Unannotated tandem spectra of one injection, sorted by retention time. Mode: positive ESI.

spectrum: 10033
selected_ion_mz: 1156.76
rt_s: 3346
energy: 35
masses: [1138.7041, 1137.6808, 1130.2958, 1123.8573, 1121.2472, 1105.3992, 1092.2668, 1086.2946, 1070.1086, 993.9451, 983.7239, 969.6135, 841.6541, 840.4668, 838.6300, 682.5461, 615.5723]
heights: [8, 13, 63, 100, 6, 6, 16, 12, 33, 8, 33, 11, 14, 6, 11, 11, 12]

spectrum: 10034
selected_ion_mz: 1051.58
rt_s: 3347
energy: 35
masses: [1025.7485, 1024.1948, 1004.2733, 974.2141, 971.1078, 931.3611, 823.8269, 806.7114, 687.3983, 380.1374]
heights: [22, 100, 19, 66, 17, 11, 25, 11, 50, 25]

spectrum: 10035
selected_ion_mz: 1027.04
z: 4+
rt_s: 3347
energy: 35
masses: [1998.9056, 1997.1735, 1996.4598, 1995.4283, 1987.4309, 1982.5809, 1979.5597, 1977.9183, 1976.6940, 1973.4158, 1972.5076, 1969.2893, 1958.6503, 1927.1385, 1916.6252, 1913.4506, 1908.1144, 1865.0966, 1849.8396, 1805.7281, 1140.7498, 1065.1709]
heights: [100, 56, 18, 13, 31, 14, 28, 12, 7, 36, 36, 12, 13, 11, 17, 21, 12, 29, 17, 10, 7, 7]

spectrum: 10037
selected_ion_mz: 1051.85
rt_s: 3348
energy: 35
masses: [1031.0413, 991.5317, 990.4972, 987.8431, 966.6930, 840.0447, 691.3975, 347.3765]
heights: [100, 15, 28, 26, 17, 14, 26, 24]

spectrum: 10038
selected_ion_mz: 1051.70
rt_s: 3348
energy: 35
masses: [1032.9277, 992.0536, 872.9255, 866.2428, 769.2467, 760.4034, 618.8414]
heights: [100, 16, 12, 7, 5, 9, 7]

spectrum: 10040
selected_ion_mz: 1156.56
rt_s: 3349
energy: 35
masses: [1139.6844, 1137.3950, 1135.5688, 1130.9867, 1124.2966, 1117.0636, 1110.9623, 1097.4700, 1072.8523, 983.3195, 968.0385, 955.2417, 842.5930, 791.8215, 696.6677]
heights: [100, 13, 6, 7, 28, 2, 21, 41, 7, 5, 17, 27, 4, 13, 5]

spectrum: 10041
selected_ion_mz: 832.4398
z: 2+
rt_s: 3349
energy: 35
masses: [1189.6093, 1157.8296, 1156.7671, 1078.6271, 1058.6514, 1057.4148, 947.8813, 908.8247, 908.0896, 815.0530, 758.9924, 757.7827, 658.5619, 622.7464, 608.4152, 607.3891, 589.4235, 583.3954, 508.5100, 507.7714, 475.4306, 456.3322]
heights: [9, 6, 6, 6, 10, 54, 9, 37, 8, 6, 7, 12, 8, 9, 7, 100, 7, 6, 8, 11, 20, 10]

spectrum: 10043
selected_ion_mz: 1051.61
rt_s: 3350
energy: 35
masses: [1035.0300, 1001.3101, 996.9097, 981.9160, 730.5438, 687.2360, 624.1357, 536.0735]
heights: [15, 100, 8, 5, 7, 23, 19, 10]

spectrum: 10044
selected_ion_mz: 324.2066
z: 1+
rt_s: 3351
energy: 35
masses: [268.2311, 212.2137]
heights: [100, 2]

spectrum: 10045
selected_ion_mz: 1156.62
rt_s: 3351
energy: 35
masses: [1142.6329, 1141.1732, 1133.9749, 1124.2949, 1123.3650, 1115.8774, 1109.0151, 1100.5699, 1085.0291, 1083.9486, 1075.5798, 1051.1204, 905.4290, 901.4979, 875.9440, 842.8683, 841.6711, 731.3378, 516.8267, 510.3725, 356.7188]
heights: [19, 35, 50, 7, 53, 15, 14, 100, 4, 7, 12, 66, 42, 10, 10, 7, 22, 10, 19, 14, 7]

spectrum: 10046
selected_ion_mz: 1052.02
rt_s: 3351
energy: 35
masses: [1035.3375, 1030.1763, 1001.4874, 950.4952, 945.2675, 937.2543, 867.6300, 600.8569, 576.4486, 455.2657]
heights: [42, 20, 100, 9, 88, 50, 32, 29, 12, 35]

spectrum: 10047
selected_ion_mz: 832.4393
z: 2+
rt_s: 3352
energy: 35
masses: [1514.3058, 1207.4773, 1156.6865, 1128.3993, 1078.9729, 1058.6699, 1057.6135, 948.1314, 908.6826, 880.3383, 834.4394, 814.3406, 802.4660, 758.8653, 757.9084, 747.7557, 608.3814, 607.4570, 606.8441, 588.7031, 508.0865, 475.2412]
heights: [8, 5, 10, 5, 22, 11, 100, 10, 6, 5, 7, 5, 7, 6, 10, 5, 8, 71, 21, 5, 14, 8]

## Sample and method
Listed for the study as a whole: food metagenome, blank sample
Instrument: LTQ-FT (Thermo Fisher Scientific)
Sample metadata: food: Yogurt; organism: food metagenome
Data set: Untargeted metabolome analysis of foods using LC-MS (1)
